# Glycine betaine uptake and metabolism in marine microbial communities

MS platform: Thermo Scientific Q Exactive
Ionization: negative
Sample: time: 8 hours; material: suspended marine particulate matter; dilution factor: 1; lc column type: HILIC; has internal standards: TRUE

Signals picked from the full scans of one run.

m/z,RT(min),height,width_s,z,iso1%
124.0505,7.92,1.6e5,5,-,-
228.8972,7.92,1.5e5,9,-,-
108.0192,7.92,1.5e5,7,-,-
198.0781,7.92,1.4e5,12,-,-
111.0188,7.92,1.3e5,8,-,-
146.0714,7.92,1.2e5,20,-,-
96.0079,7.92,1.1e5,41,-,-
165.0774,7.92,1.0e5,12,-,-
108.0556,7.92,9.3e4,12,-,-
116.0243,7.92,6.5e4,7,-,-
145.0510,7.94,5.9e5,16,-,-
60.8695,7.94,4.6e5,11,-,-
171.0668,7.94,3.2e5,15,-,-
159.0668,7.94,2.6e5,24,-,-
133.0510,7.94,2.4e5,12,-,-
342.8454,7.94,2.4e5,11,-,-
144.0558,7.94,1.6e5,7,-,-
260.9213,7.94,1.4e5,13,-,-
96.0556,7.94,9.3e4,12,-,-
338.8496,7.96,2.7e5,8,-,-
308.6763,7.96,1.1e5,18,-,-
204.0093,7.97,3.8e5,10,-,-
370.6472,7.97,2.5e5,9,-,-
340.8476,7.99,4.3e5,11,-,-
179.8436,7.99,2.8e5,34,-,-
122.0845,7.99,2.6e5,13,-,-
394.8179,7.99,1.2e5,9,-,-
202.0113,8.00,4.6e5,11,-,-
184.0854,8.00,3.0e5,15,-,-
366.6481,8.00,2.7e5,30,-,-
197.9952,8.00,1.7e5,11,-,-
258.9233,8.00,1.6e5,10,-,-
372.6472,8.00,1.2e5,11,-,-
365.6497,8.02,2.0e5,18,-,-
285.9340,8.02,1.4e5,14,-,-
61.0041,8.03,2.6e5,23,-,-
362.6507,8.03,1.5e5,27,-,-
277.9222,8.03,1.1e5,12,-,-
392.8197,8.05,3.0e5,32,-,-
178.8477,8.05,1.6e5,36,-,-
195.9974,8.05,1.4e5,13,-,-
367.6481,8.06,2.3e5,13,-,-
267.0740,8.06,2.0e5,9,-,-
369.6466,8.06,1.2e5,21,-,-
205.9005,8.06,1.2e5,8,-,-
283.9361,8.08,3.2e5,13,-,-
368.6479,8.08,3.2e5,27,-,-
220.7665,8.08,2.0e5,31,-,-
307.6776,8.08,1.9e5,43,-,-
301.8889,8.08,1.8e5,15,-,-
278.7164,8.08,1.5e5,26,-,-
117.0182,8.08,9.0e4,28,-,-
80.9216,8.09,4.0e5,21,-,-
61.0267,8.09,3.3e5,21,-,-
364.6486,8.09,2.6e5,29,-,-
219.8975,8.11,3.1e5,19,-,-
224.7626,8.11,3.0e5,23,-,-
60.9783,8.11,2.3e5,26,-,-
139.0156,8.11,1.6e5,12,-,-
301.6736,8.11,1.2e5,6,-,-
303.8867,8.11,1.1e5,8,-,-
222.7646,8.12,4.1e5,40,-,-
208.0612,8.12,1.3e5,39,-,-
162.8402,8.14,5.8e5,19,-,-
171.8470,8.14,1.7e5,42,-,-
111.0552,8.14,1.4e5,5,-,-
112.9981,8.14,1.3e5,31,-,-
214.0792,8.14,1.3e5,15,-,-
223.8935,8.15,3.4e5,18,-,-
218.8958,8.15,1.5e5,27,-,-
427.7104,8.15,1.1e5,6,-,-
288.7295,8.15,9.7e4,10,-,-
227.9980,8.17,1.8e5,8,-,-
280.7144,8.17,1.5e5,24,-,-
265.7374,8.17,1.3e5,14,-,-
101.0233,8.17,1.1e5,29,-,-
181.8416,8.19,4.1e5,26,-,-
306.6783,8.19,2.7e5,54,-,-
131.0352,8.20,4.5e5,7,-,-
133.0509,8.20,2.5e5,6,-,-
146.0239,8.20,1.5e5,21,-,-
78.9235,8.22,3.5e5,28,-,-
308.6763,8.22,1.4e5,16,-,-
78.9119,8.23,2.4e5,7,-,-
302.6826,8.25,2.4e5,51,-,-
131.0834,8.25,1.6e5,14,-,-
114.0186,8.25,1.1e5,5,-,-
266.7346,8.26,4.2e5,15,-,-
260.7408,8.26,3.0e5,17,-,-
95.0239,8.26,1.1e5,11,-,-
96.9105,8.28,2.8e5,14,-,-
286.7312,8.28,2.5e5,30,-,-
94.9126,8.28,2.4e5,30,-,-
394.8175,8.28,1.3e5,18,-,-
176.8490,8.29,1.6e5,29,-,-
298.6865,8.31,6.0e5,5,-,-
296.6882,8.31,4.8e5,5,-,-
390.8215,8.31,2.5e5,10,-,-
300.6840,8.31,2.2e5,26,-,-
80.0105,8.31,1.3e5,16,-,-
167.8508,8.33,4.5e5,56,-,-
60.9666,8.33,2.1e5,18,-,-
150.0664,8.33,2.0e5,8,-,-
169.8489,8.34,5.7e5,55,-,-
184.0066,8.34,1.1e5,17,-,-
284.2679,8.34,1.1e5,10,-,-
284.7332,8.36,2.9e5,20,-,-
76.9688,8.38,1.2e5,8,-,-
120.9082,8.38,1.1e5,10,-,-
388.6395,8.39,1.7e5,26,-,-
112.9846,8.39,1.1e5,9,-,-
227.9939,8.41,2.1e5,21,-,-
282.7354,8.41,1.0e5,19,-,-
130.0401,8.44,3.9e5,10,-,-
186.0780,8.44,2.5e5,15,-,-
147.0667,8.44,2.1e5,8,-,-
114.9351,8.46,3.8e5,22,-,-
157.0512,8.47,2.8e5,5,-,-
87.0075,8.47,1.3e5,5,-,-
222.8173,8.49,1.3e5,19,-,-
60.9565,8.50,3.4e5,59,-,-
60.9773,8.50,2.0e5,32,-,-
301.6732,8.50,1.1e5,11,-,-
146.0239,8.50,1.1e5,10,-,-
90.9702,8.54,4.7e5,35,-,-
105.0447,8.54,3.3e5,16,-,-
136.0394,8.54,7.9e4,6,-,-
304.6805,8.55,3.2e5,56,-,-
61.0271,8.55,3.1e5,26,-,-
80.0105,8.55,2.2e5,12,-,-
61.0359,8.57,3.2e5,26,-,-
301.8889,8.57,1.4e5,13,-,-
288.7894,8.58,1.0e5,5,-,-
150.0164,8.60,1.1e5,9,-,-
303.8868,8.62,1.4e5,14,-,-
120.9083,8.62,9.2e4,8,-,-
337.9064,8.63,6.1e5,30,-,-
114.9352,8.63,3.4e5,20,-,-
61.9984,8.66,1.8e5,8,-,-
103.9978,8.68,1.7e5,59,-,-
129.0377,8.68,1.3e5,4,-,-
157.0115,8.68,8.7e4,8,-,-
118.9103,8.70,1.1e5,21,-,-
118.0400,8.71,4.0e5,4,-,-
148.0505,8.71,2.9e5,9,-,-
99.0189,8.71,2.4e5,7,-,-
165.8937,8.71,1.8e5,18,-,-
188.9388,8.71,1.4e5,8,-,-
215.0139,8.71,9.4e4,6,-,-
60.9793,8.73,2.6e5,21,-,-
72.9919,8.73,1.2e5,6,-,-
74.9926,8.74,2.2e5,44,-,-
227.9928,8.74,2.1e5,24,-,-
163.8958,8.74,1.6e5,17,-,-
158.0074,8.76,2.7e5,33,-,-
61.0052,8.76,2.6e5,23,-,-
175.0207,8.76,2.4e5,8,-,-
228.9318,8.76,2.0e5,11,-,-
162.9593,8.76,1.7e5,12,-,-
222.9147,8.76,1.5e5,11,-,-
146.0714,8.76,1.3e5,16,-,-
139.0156,8.76,1.2e5,19,-,-
115.0390,8.76,1.2e5,17,-,-
180.9573,8.76,1.0e5,8,-,-
116.9275,8.77,5.1e5,33,-,-
214.0803,8.77,1.9e5,55,-,-
90.9702,8.79,5.7e5,26,-,-
122.9665,8.79,1.3e5,12,-,-
140.9647,8.79,9.6e4,6,-,-
257.7337,8.81,2.4e5,5,-,-
259.7317,8.81,2.2e5,7,-,-
346.8720,8.81,2.1e5,9,-,-
156.9423,8.81,1.9e5,26,-,-
125.8987,8.81,1.8e5,12,-,-
163.0617,8.82,5.4e5,8,-,-
120.0556,8.82,5.0e5,7,-,-
92.0242,8.82,4.8e5,8,-,-
171.0668,8.82,4.5e5,7,-,-
157.0512,8.82,4.5e5,5,-,-
121.0509,8.82,4.4e5,7,-,-
123.0553,8.82,4.3e5,6,-,-
118.0400,8.82,4.2e5,7,-,-
105.0447,8.82,4.1e5,7,-,-
150.0664,8.82,4.1e5,5,-,-
131.0352,8.82,4.0e5,7,-,-
136.0506,8.82,3.7e5,8,-,-
133.0510,8.82,3.5e5,7,-,-
134.0351,8.82,3.4e5,9,-,-
82.0287,8.82,3.3e5,7,-,-
82.0398,8.82,3.1e5,6,-,-
81.0446,8.82,2.8e5,14,-,-
189.0774,8.82,2.4e5,14,-,-
175.0618,8.82,2.4e5,7,-,-
110.0348,8.82,2.4e5,10,-,-
159.0667,8.82,2.2e5,14,-,-
107.0240,8.82,2.1e5,9,-,-
138.0663,8.82,2.0e5,8,-,-
178.8145,8.82,1.8e5,7,-,-
94.9126,8.82,1.8e5,26,-,-
177.0774,8.82,1.8e5,12,-,-
